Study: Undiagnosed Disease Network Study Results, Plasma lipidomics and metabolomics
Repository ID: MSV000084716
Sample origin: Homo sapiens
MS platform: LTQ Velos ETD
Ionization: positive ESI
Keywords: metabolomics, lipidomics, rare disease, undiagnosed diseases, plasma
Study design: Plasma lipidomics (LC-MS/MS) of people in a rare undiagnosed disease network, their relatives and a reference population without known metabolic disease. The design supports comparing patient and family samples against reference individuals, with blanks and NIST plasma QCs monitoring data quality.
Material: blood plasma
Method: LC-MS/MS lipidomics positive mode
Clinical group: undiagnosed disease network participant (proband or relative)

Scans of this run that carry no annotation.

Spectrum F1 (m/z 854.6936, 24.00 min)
[
183.993,100
184.977,4
794.606,2
795.500,4
]

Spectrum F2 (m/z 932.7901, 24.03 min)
[
102.986,5
104.107,6
119.892,4
123.943,5
166.062,6
184.073,100
185.077,15
279.146,36
280.152,9
351.681,4
365.379,4
370.687,5
401.060,4
578.845,4
651.471,7
653.477,9
691.595,8
815.596,17
]

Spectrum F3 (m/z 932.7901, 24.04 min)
[
279.088,5
599.474,10
601.451,25
615.396,21
617.387,35
619.428,3
632.467,2
633.392,17
634.407,3
635.489,19
651.430,4
653.327,5
771.529,2
869.540,3
871.855,2
872.626,3
874.610,9
879.621,22
896.380,4
897.678,100
913.568,9
914.737,21
915.612,55
]

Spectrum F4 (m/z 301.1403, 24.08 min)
[
97.041,7
109.083,13
123.039,5
125.059,5
127.157,6
140.105,4
145.079,10
150.182,9
156.126,8
163.158,17
167.134,6
170.076,8
171.168,39
173.184,4
177.003,7
189.129,17
211.176,22
213.132,12
223.078,6
227.201,15
237.154,4
240.249,100
242.255,4
245.162,25
255.274,26
258.262,14
259.242,3
269.099,9
275.257,7
283.215,29
]

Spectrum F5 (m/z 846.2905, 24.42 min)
[
147.066,14
149.045,41
167.056,4
184.073,8
207.032,25
209.012,5
221.084,100
225.043,57
239.095,30
281.051,38
285.010,3
295.103,19
299.062,24
313.114,2
355.070,10
369.121,6
]

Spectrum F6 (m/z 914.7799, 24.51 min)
[
184.074,29
317.209,14
337.235,100
338.237,19
339.251,63
340.252,7
446.239,6
492.372,17
493.376,23
556.348,10
557.356,6
575.497,8
577.520,7
598.489,7
600.139,6
631.491,56
632.497,22
633.510,37
634.510,18
635.462,19
657.507,99
658.513,47
761.456,6
868.607,12
]

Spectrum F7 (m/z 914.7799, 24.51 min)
[
317.169,21
319.298,4
337.221,15
338.181,6
339.224,13
340.258,4
492.407,5
493.421,7
519.497,7
597.419,4
599.462,10
615.322,9
616.642,6
617.488,8
621.440,8
631.458,20
632.529,13
633.448,25
634.510,16
635.449,87
637.483,18
657.503,45
658.516,33
659.634,6
854.826,14
855.654,9
856.616,7
859.287,12
868.823,7
879.657,100
896.045,7
896.856,29
897.847,28
905.907,4
]

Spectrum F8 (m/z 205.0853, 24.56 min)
[
95.075,2
104.071,15
105.054,12
108.941,4
111.085,3
145.059,11
148.925,100
159.145,3
163.068,5
164.005,7
187.203,5
]

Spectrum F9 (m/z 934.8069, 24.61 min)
[
123.145,3
125.000,6
184.073,100
185.077,13
186.077,5
254.779,3
307.373,3
377.749,3
463.669,3
467.956,3
651.447,4
653.466,6
669.632,5
685.748,3
739.944,4
747.032,3
793.630,5
852.738,3
934.795,9
]

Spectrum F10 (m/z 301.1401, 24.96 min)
[
81.075,14
155.070,20
159.164,17
163.139,26
177.064,25
179.080,9
183.151,10
191.179,21
197.126,7
213.063,19
214.168,9
216.143,14
227.262,12
236.929,17
238.250,11
239.081,7
241.181,10
242.152,15
243.299,17
245.191,24
255.249,33
259.303,78
269.266,7
283.210,100
]

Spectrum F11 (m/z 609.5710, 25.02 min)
[
137.073,19
138.066,8
151.045,16
152.062,5
165.144,7
179.132,5
180.107,5
193.149,7
249.181,26
250.223,18
267.205,100
268.221,95
269.207,21
324.241,6
325.258,6
326.289,5
590.604,7
591.500,11
]

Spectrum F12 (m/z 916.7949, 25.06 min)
[
179.146,8
184.074,13
184.837,6
200.912,7
309.278,20
317.209,69
319.223,37
322.343,6
339.251,100
340.254,20
446.653,6
481.796,7
533.535,6
577.520,11
599.511,11
600.511,9
601.094,7
613.465,6
633.381,6
633.509,67
634.512,36
635.464,67
636.467,27
637.479,79
659.521,71
660.527,40
728.406,6
755.134,7
778.478,7
]

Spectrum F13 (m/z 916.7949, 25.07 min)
[
317.192,15
319.302,13
339.226,10
340.327,4
599.594,13
600.638,3
601.538,12
615.395,2
617.479,6
618.470,11
619.570,13
620.472,8
621.423,13
622.499,3
623.461,3
633.418,14
634.517,12
635.440,52
636.547,11
637.463,82
638.458,3
639.492,8
659.538,17
660.574,15
661.572,5
821.579,3
831.596,3
851.440,7
856.798,9
857.718,5
858.742,4
870.757,4
881.693,100
897.781,3
898.734,18
899.794,22
]

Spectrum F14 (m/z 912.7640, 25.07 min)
[
184.073,100
893.644,75
910.954,70
]

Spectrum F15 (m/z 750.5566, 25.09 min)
[
266.193,4
310.206,7
370.209,6
418.307,7
419.286,11
432.396,6
433.182,11
434.218,6
549.292,5
576.342,4
603.293,4
623.852,4
625.515,5
626.537,24
652.486,5
662.423,6
663.491,25
665.205,7
671.511,5
672.614,4
676.251,5
687.503,7
689.530,8
690.532,19
691.893,14
692.618,4
703.736,6
704.518,7
714.525,15
715.488,28
716.626,5
720.290,4
731.523,9
732.459,49
733.547,19
750.560,100
]

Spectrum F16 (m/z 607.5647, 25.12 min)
[
137.047,5
151.071,3
153.179,1
165.102,3
179.132,1
193.158,1
249.229,9
267.179,37
285.338,1
301.214,1
323.269,3
325.301,3
341.348,1
403.320,1
441.749,1
477.190,2
495.222,6
547.410,3
549.413,1
551.275,45
561.639,1
588.725,1
589.592,6
607.570,100
]

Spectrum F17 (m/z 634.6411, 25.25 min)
[
252.269,10
253.272,13
254.276,4
264.269,72
265.272,100
266.275,28
282.279,17
283.283,23
284.285,8
368.389,6
369.392,3
616.637,14
634.643,6
]

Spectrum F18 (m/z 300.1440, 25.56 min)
[
121.844,9
129.011,2
147.187,7
153.166,5
157.088,2
165.163,2
182.051,35
212.170,10
240.142,20
241.157,10
244.138,8
245.269,21
253.314,4
263.131,6
282.069,66
283.291,100
]

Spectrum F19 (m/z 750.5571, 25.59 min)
[
191.033,14
390.258,17
421.276,13
432.336,50
451.425,27
453.461,43
465.483,15
477.408,14
479.344,41
491.429,14
493.368,15
505.493,13
507.461,34
519.616,16
533.443,30
537.385,15
547.534,26
561.471,24
589.465,18
626.506,62
663.454,51
665.275,33
687.766,19
689.202,14
690.490,55
691.474,24
692.487,27
703.480,18
704.504,24
706.999,14
714.127,18
715.584,64
731.631,33
732.657,100
733.648,76
741.473,19
]

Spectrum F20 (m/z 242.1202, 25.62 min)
[
74.081,3
81.094,5
98.030,14
101.108,4
111.089,5
123.115,6
124.083,3
130.037,4
140.176,5
141.068,3
142.160,10
156.181,6
157.176,4
158.164,6
169.081,13
170.160,3
176.132,6
180.895,4
181.989,83
183.118,11
184.143,8
185.190,8
189.227,6
193.847,4
195.182,3
196.187,19
197.128,2
199.993,26
206.258,6
207.223,5
208.115,3
209.030,4
214.141,3
223.258,7
224.260,100
225.224,24
]

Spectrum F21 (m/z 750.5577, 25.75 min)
[
432.333,29
433.316,10
451.321,98
453.423,100
465.412,10
477.341,69
479.448,59
481.233,11
491.414,31
493.413,32
494.544,19
507.466,37
519.318,13
533.525,15
535.402,49
549.537,16
561.550,12
563.430,18
575.516,29
577.717,31
603.514,19
614.455,10
618.567,13
626.645,32
663.508,34
664.577,17
665.250,14
672.705,12
676.574,15
690.543,43
692.421,25
714.664,11
715.638,89
731.500,53
732.590,78
733.543,73
]

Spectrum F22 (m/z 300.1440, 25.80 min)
[
98.080,14
99.010,6
114.154,24
137.054,5
146.079,4
155.095,6
169.065,9
170.866,6
189.152,37
194.216,15
195.238,16
207.811,6
222.240,11
239.957,89
241.019,22
242.080,24
245.093,20
258.178,10
258.879,8
265.309,58
272.210,9
282.260,100
283.354,68
]

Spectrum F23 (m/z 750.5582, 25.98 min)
[
257.161,7
390.153,29
451.430,14
466.293,12
477.515,9
479.494,17
493.385,11
494.490,15
507.360,12
521.602,11
522.531,38
549.428,33
553.901,7
576.624,12
577.858,7
591.380,8
604.390,7
605.391,7
626.595,27
661.887,10
663.570,20
664.724,11
676.432,8
687.654,7
689.651,11
690.523,33
692.497,11
705.470,8
707.795,8
714.433,12
715.597,66
731.613,37
732.635,100
733.447,48
734.505,7
742.006,19
]

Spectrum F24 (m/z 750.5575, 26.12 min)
[
390.266,6
442.359,7
446.356,8
451.264,8
479.371,9
493.597,8
498.332,5
501.503,6
507.403,6
520.473,6
549.459,8
571.604,9
578.594,6
607.451,8
626.482,14
632.484,8
663.453,19
665.064,19
669.759,7
674.592,6
676.373,11
678.472,8
687.409,19
690.316,40
692.293,10
693.027,9
706.453,10
714.328,10
715.556,64
718.621,6
723.927,7
731.566,8
732.575,100
733.417,34
741.485,5
742.396,5
]

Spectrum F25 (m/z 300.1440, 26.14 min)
[
97.104,4
98.103,6
107.035,4
108.881,5
113.083,8
114.089,9
121.124,7
153.921,8
187.001,2
188.897,2
225.189,16
236.185,7
240.111,8
241.141,5
242.189,4
243.195,8
245.147,17
254.197,14
258.094,14
265.206,3
272.287,8
282.284,100
283.239,32
294.064,5
]

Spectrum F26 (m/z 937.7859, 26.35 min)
[
130.901,73
166.001,72
195.242,82
199.982,89
204.050,89
302.677,72
343.847,76
381.367,100
402.065,82
441.198,93
560.234,86
597.285,79
634.817,86
649.798,90
672.239,77
747.966,84
872.815,91
]

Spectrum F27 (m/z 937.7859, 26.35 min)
[
279.101,6
472.183,5
515.148,7
597.519,12
599.420,9
603.693,6
626.607,14
627.405,7
632.534,13
637.316,6
655.572,8
657.549,9
658.570,10
659.365,8
665.298,10
685.289,7
753.727,6
757.803,6
805.938,6
848.911,6
849.802,8
859.318,11
861.724,11
875.797,12
877.615,80
878.737,11
879.842,8
884.147,6
891.921,10
901.896,20
902.699,8
910.220,10
918.833,49
919.746,100
920.831,26
921.818,10
]

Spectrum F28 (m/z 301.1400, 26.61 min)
[
109.011,3
123.022,2
137.043,2
141.054,2
168.964,1
171.023,1
176.935,4
181.097,2
185.035,3
189.013,1
197.055,3
208.934,1
213.167,4
239.070,1
240.180,14
240.936,2
241.816,1
245.007,1
255.269,2
259.024,1
265.063,4
272.193,1
282.353,4
283.159,8
284.266,2
291.873,3
301.137,100
]

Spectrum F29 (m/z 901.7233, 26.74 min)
[
599.478,12
600.477,3
621.482,100
622.267,30
884.679,3
]

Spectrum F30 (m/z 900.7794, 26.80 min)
[
599.471,11
600.474,4
601.499,9
602.474,11
603.564,7
619.401,9
621.436,100
623.436,7
883.083,5
883.744,38
]
